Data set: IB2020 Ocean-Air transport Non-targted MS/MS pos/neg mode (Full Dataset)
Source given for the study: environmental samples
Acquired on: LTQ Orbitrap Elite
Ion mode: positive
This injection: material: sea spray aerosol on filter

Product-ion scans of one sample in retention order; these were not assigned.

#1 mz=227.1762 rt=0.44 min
peakList <- data.frame(mass = c(227.175, 100.111, 209.164, 199.075, 117.138, 83.085),
  h = c(100, 66, 42, 2, 2, 1))

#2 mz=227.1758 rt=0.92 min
peakList <- data.frame(mass = c(227.175, 100.112, 209.164, 117.138),
  h = c(100, 63, 44, 2))

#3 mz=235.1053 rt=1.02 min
peakList <- data.frame(mass = c(235.106, 151.038, 111.053, 207.053, 217.119, 217.157, 217.085, 189.126, 181.037, 175.111, 189.089, 207.100, 193.121, 95.085),
  h = c(100, 47, 16, 9, 3, 3, 2, 2, 2, 2, 2, 2, 2, 2))

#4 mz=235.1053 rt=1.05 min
peakList <- data.frame(mass = c(235.106, 151.038, 111.053, 217.157, 217.120, 175.110, 189.090, 217.084, 189.126, 161.096, 175.074, 149.095, 193.121, 189.053),
  h = c(100, 50, 18, 3, 3, 2, 2, 2, 2, 2, 2, 1, 1, 1))

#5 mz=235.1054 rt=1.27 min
peakList <- data.frame(mass = c(235.107, 151.039, 111.053, 153.101, 175.112, 217.123, 189.091, 193.122, 217.159, 175.075, 207.102, 203.070, 175.148, 161.096),
  h = c(100, 46, 16, 3, 2, 2, 2, 2, 2, 2, 1, 1, 1, 1))

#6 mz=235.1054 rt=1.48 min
peakList <- data.frame(mass = c(235.106, 151.038, 111.053, 217.159, 217.123, 189.127, 175.075, 217.013, 217.085, 193.122, 161.095, 189.091, 179.106, 133.101),
  h = c(100, 48, 16, 2, 2, 2, 2, 2, 2, 2, 2, 1, 1, 1))

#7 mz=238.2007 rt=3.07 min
peakList <- data.frame(mass = c(220.169, 220.132, 220.095, 178.122, 220.059, 192.100, 206.080, 196.096, 164.106, 206.116, 178.085, 206.044, 224.019, 183.159),
  h = c(100, 88, 74, 39, 28, 24, 23, 21, 20, 18, 12, 11, 11, 11))

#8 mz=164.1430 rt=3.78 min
peakList <- data.frame(mass = c(164.143, 140.062),
  h = c(100, 2))

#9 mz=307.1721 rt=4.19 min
peakList <- data.frame(mass = c(185.136, 307.172, 186.139),
  h = c(100, 76, 8))

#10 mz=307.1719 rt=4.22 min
peakList <- data.frame(mass = c(185.136, 307.172, 186.139),
  h = c(100, 79, 7))

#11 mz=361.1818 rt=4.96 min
peakList <- data.frame(mass = c(221.077, 177.088, 253.104, 163.072, 297.129, 207.098, 239.088, 209.077, 346.068, 229.141, 343.152, 329.062, 317.133, 239.122),
  h = c(100, 81, 69, 51, 46, 40, 28, 24, 23, 18, 17, 16, 14, 14))

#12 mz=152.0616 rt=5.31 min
peakList <- data.frame(mass = c(152.062, 145.064, 146.068, 103.054, 127.054, 128.057),
  h = c(100, 2, 1, 1, 1, 1))

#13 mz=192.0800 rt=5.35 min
peakList <- data.frame(mass = c(192.080, 169.064, 160.075, 146.104, 164.115, 174.100, 174.090, 164.079),
  h = c(100, 31, 4, 1, 1, 1, 1, 1))

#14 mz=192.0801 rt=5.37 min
peakList <- data.frame(mass = c(192.081, 169.064, 164.079, 174.099, 146.105),
  h = c(100, 26, 2, 2, 2))

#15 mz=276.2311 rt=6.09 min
peakList <- data.frame(mass = c(276.231, 276.094, 275.999, 276.177, 276.207, 275.076, 275.730),
  h = c(100, 10, 4, 1, 1, 1, 1))

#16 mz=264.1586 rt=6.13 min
peakList <- data.frame(mass = c(264.162, 246.154, 246.115, 222.150, 259.086, 96.081, 125.096, 167.081, 229.123, 166.993, 109.065, 245.072, 102.931, 232.064),
  h = c(100, 8, 8, 6, 6, 5, 5, 5, 4, 3, 3, 3, 3, 3))

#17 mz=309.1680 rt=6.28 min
peakList <- data.frame(mass = c(309.165, 277.140, 291.157, 249.146, 263.161),
  h = c(100, 81, 4, 2, 2))

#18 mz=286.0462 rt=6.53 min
peakList <- data.frame(mass = c(286.046, 258.052),
  h = c(100, 3))

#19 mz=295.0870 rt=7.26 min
peakList <- data.frame(mass = c(295.087, 280.108, 263.106, 235.111, 277.121, 248.082, 217.041, 202.098, 277.178, 201.090, 219.057, 277.215, 264.114, 245.096),
  h = c(100, 13, 12, 4, 3, 3, 2, 2, 2, 1, 1, 1, 1, 1))

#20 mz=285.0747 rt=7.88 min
peakList <- data.frame(mass = c(285.075, 270.051, 257.044),
  h = c(100, 15, 3))

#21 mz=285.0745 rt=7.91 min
peakList <- data.frame(mass = c(257.043, 270.051),
  h = c(100, 59))

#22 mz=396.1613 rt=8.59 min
peakList <- data.frame(mass = c(383.999, 385.001, 333.203, 229.139, 191.103, 193.083, 115.074, 307.150, 286.107, 354.207, 336.188, 242.012, 278.280, 59.959),
  h = c(100, 67, 39, 33, 33, 32, 27, 20, 19, 18, 18, 17, 17, 16))

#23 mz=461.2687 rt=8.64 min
peakList <- data.frame(mass = c(377.174, 461.266, 376.167, 378.177),
  h = c(100, 74, 18, 7))

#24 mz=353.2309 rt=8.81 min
peakList <- data.frame(mass = c(353.228, 277.178, 295.190, 317.209, 109.100, 95.085, 335.221, 237.109, 321.110, 259.167, 121.100, 123.116, 311.126, 335.162),
  h = c(100, 24, 20, 17, 14, 14, 13, 12, 11, 10, 10, 10, 10, 9))

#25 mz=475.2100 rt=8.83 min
peakList <- data.frame(mass = c(475.210, 369.169, 107.049, 327.158, 370.171, 387.177, 108.052),
  h = c(100, 44, 37, 8, 3, 2, 1))

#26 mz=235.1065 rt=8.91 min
peakList <- data.frame(mass = c(235.105, 151.038, 111.053, 152.042),
  h = c(100, 46, 18, 1))

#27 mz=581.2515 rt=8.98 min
peakList <- data.frame(mass = c(475.209, 107.049, 251.124, 123.042, 237.110, 229.141, 335.184, 109.101, 209.078, 137.058, 195.099, 107.085, 191.105, 235.131),
  h = c(100, 65, 4, 4, 4, 4, 4, 4, 4, 4, 4, 3, 3, 3))

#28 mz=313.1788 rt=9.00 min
peakList <- data.frame(mass = c(185.095, 313.177, 267.173, 197.095, 211.111, 249.164, 295.167, 171.116, 145.064),
  h = c(100, 80, 20, 7, 7, 3, 3, 2, 2))

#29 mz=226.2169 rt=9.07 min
peakList <- data.frame(mass = c(226.216, 144.138),
  h = c(100, 40))

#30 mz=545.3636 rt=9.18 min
peakList <- data.frame(mass = c(545.368, 229.141, 135.080, 193.084, 133.101, 121.100, 275.162, 485.285, 205.119, 151.074, 231.138, 261.146, 293.135, 291.155),
  h = c(100, 2, 1, 1, 1, 1, 1, 1, 1, 1, 1, 1, 1, 1))

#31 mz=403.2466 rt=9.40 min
peakList <- data.frame(mass = c(175.111, 403.242, 285.220, 189.127, 149.096, 161.096, 163.111, 365.229, 385.232, 303.231, 267.211, 121.101, 243.210),
  h = c(100, 77, 54, 31, 26, 9, 5, 4, 3, 3, 3, 2, 2))

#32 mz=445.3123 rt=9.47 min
peakList <- data.frame(mass = c(445.309, 317.135),
  h = c(100, 1))

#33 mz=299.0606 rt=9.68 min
peakList <- data.frame(mass = c(282.143),
  h = c(100))

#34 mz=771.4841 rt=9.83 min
peakList <- data.frame(mass = c(771.483, 101.060),
  h = c(100, 1))

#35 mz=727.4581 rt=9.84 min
peakList <- data.frame(mass = c(727.458),
  h = c(100))

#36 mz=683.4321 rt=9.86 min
peakList <- data.frame(mass = c(683.432),
  h = c(100))

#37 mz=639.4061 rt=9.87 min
peakList <- data.frame(mass = c(639.406),
  h = c(100))

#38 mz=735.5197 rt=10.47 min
peakList <- data.frame(mass = c(735.520, 256.263),
  h = c(100, 1))

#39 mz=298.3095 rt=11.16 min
peakList <- data.frame(mass = c(298.310, 270.051),
  h = c(100, 1))

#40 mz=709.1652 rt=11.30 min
peakList <- data.frame(mass = c(709.165, 424.202, 149.184, 662.816, 142.908, 72.061, 490.475, 85.930, 684.237, 357.858, 253.937, 193.078, 75.086),
  h = c(100, 4, 4, 4, 4, 4, 3, 3, 3, 3, 3, 3, 3))

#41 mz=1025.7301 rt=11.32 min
peakList <- data.frame(mass = c(1025.729, 655.307, 102.455, 254.000),
  h = c(100, 1, 1, 1))

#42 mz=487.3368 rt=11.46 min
peakList <- data.frame(mass = c(375.207, 431.269, 319.144, 451.341),
  h = c(100, 18, 11, 2))

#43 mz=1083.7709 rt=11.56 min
peakList <- data.frame(mass = c(1083.769, 923.117, 313.034, 353.891, 906.729, 894.625, 756.362, 575.929, 82.072, 838.072, 138.045, 248.921, 56.082, 959.993),
  h = c(100, 3, 3, 3, 3, 3, 3, 3, 3, 3, 2, 2, 2, 2))

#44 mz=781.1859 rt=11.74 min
peakList <- data.frame(mass = c(781.184, 369.431, 262.954, 418.336, 72.937, 560.515, 150.844, 216.780, 683.184, 378.376, 326.261, 233.119, 549.619, 386.702),
  h = c(100, 3, 3, 3, 3, 3, 2, 2, 2, 2, 2, 2, 2, 2))

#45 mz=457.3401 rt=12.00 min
peakList <- data.frame(mass = c(233.091, 120.966, 345.215, 251.101, 363.225, 274.117, 138.976, 171.014),
  h = c(100, 73, 64, 15, 7, 3, 3, 2))

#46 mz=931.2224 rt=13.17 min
peakList <- data.frame(mass = c(931.221, 670.027, 127.124, 695.758, 209.755, 494.861, 192.226, 441.978, 115.097, 206.011, 165.048),
  h = c(100, 5, 3, 3, 3, 3, 3, 3, 3, 3, 3))

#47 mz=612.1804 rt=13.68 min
peakList <- data.frame(mass = c(357.067, 355.069, 239.094, 91.057, 299.061, 356.069, 301.058, 167.055, 241.091, 285.009, 375.077, 420.992, 300.061, 240.095),
  h = c(100, 58, 55, 43, 39, 37, 31, 30, 25, 20, 18, 18, 17, 16))

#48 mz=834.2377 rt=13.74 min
peakList <- data.frame(mass = c(299.061, 239.094, 355.068, 167.055, 357.067, 301.057, 359.027, 300.061, 356.069, 361.026, 225.043, 240.095, 91.057, 241.092),
  h = c(100, 86, 74, 64, 62, 40, 39, 39, 39, 35, 32, 30, 27, 20))

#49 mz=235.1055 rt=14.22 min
peakList <- data.frame(mass = c(235.106, 151.039, 111.053, 217.122, 226.893, 217.158, 211.928, 131.973, 189.126, 193.122, 123.080, 175.148, 113.963, 189.164),
  h = c(100, 49, 18, 4, 3, 3, 2, 2, 2, 2, 2, 2, 1, 1))

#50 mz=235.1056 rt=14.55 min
peakList <- data.frame(mass = c(235.106, 151.038, 111.053, 217.157, 175.111, 217.121, 189.128, 175.148, 175.075, 189.164, 211.927, 199.149, 217.086, 121.101),
  h = c(100, 49, 18, 3, 3, 2, 2, 2, 1, 1, 1, 1, 1, 1))

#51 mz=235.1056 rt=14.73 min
peakList <- data.frame(mass = c(235.106, 151.039, 111.053, 217.158, 217.085, 217.122, 175.148, 179.107, 175.112, 175.076, 161.096, 189.127, 189.164, 193.122),
  h = c(100, 53, 15, 3, 2, 2, 2, 2, 2, 2, 2, 2, 1, 1))

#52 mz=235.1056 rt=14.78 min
peakList <- data.frame(mass = c(235.106, 151.039, 111.053, 217.158, 217.122, 175.111, 217.086, 189.127, 175.075, 189.164, 193.122, 189.090, 109.101, 175.148),
  h = c(100, 49, 18, 3, 3, 2, 2, 2, 1, 1, 1, 1, 1, 1))

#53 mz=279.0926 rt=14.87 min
peakList <- data.frame(mass = c(279.093, 219.057, 219.101, 95.086, 261.150, 233.154, 160.175, 96.014, 169.099, 81.070, 80.948, 243.102, 197.132, 233.117),
  h = c(100, 4, 3, 2, 2, 1, 1, 1, 1, 1, 1, 1, 1, 1))

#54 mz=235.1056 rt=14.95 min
peakList <- data.frame(mass = c(235.106, 151.039, 111.053, 217.158, 217.123, 175.111, 217.085, 189.127, 193.121, 159.116, 189.163, 175.148),
  h = c(100, 45, 16, 3, 2, 2, 1, 1, 1, 1, 1, 1))

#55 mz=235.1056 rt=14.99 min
peakList <- data.frame(mass = c(235.106, 151.038, 111.053, 217.158, 217.121, 175.148, 175.112, 217.086, 211.927, 189.164, 161.097, 147.117, 119.085, 193.122),
  h = c(100, 48, 17, 3, 2, 2, 2, 2, 2, 1, 1, 1, 1, 1))

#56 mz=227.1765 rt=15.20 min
peakList <- data.frame(mass = c(227.175, 100.112, 209.164, 117.138),
  h = c(100, 64, 38, 2))

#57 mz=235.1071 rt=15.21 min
peakList <- data.frame(mass = c(235.104, 151.038, 111.053, 217.084, 217.157, 189.089, 175.110, 217.122, 179.106, 207.100, 189.126, 207.136, 161.094, 175.073),
  h = c(100, 46, 17, 4, 4, 4, 3, 3, 3, 3, 3, 3, 2, 2))

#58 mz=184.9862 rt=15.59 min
peakList <- data.frame(mass = c(157.100, 157.065, 161.969, 167.070, 132.966, 150.977, 129.069, 63.973, 68.915, 103.894, 64.898, 150.855),
  h = c(100, 86, 72, 59, 55, 51, 33, 32, 32, 31, 31, 29))

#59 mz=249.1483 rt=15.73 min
peakList <- data.frame(mass = c(249.146, 231.137, 203.106, 189.128, 231.174, 175.111, 203.143, 231.101, 189.091, 213.127, 231.066, 207.066, 203.070, 189.162),
  h = c(100, 20, 16, 14, 14, 13, 13, 11, 11, 10, 10, 7, 7, 7))

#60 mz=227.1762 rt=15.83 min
peakList <- data.frame(mass = c(227.175, 100.112, 209.164, 117.138),
  h = c(100, 60, 42, 1))
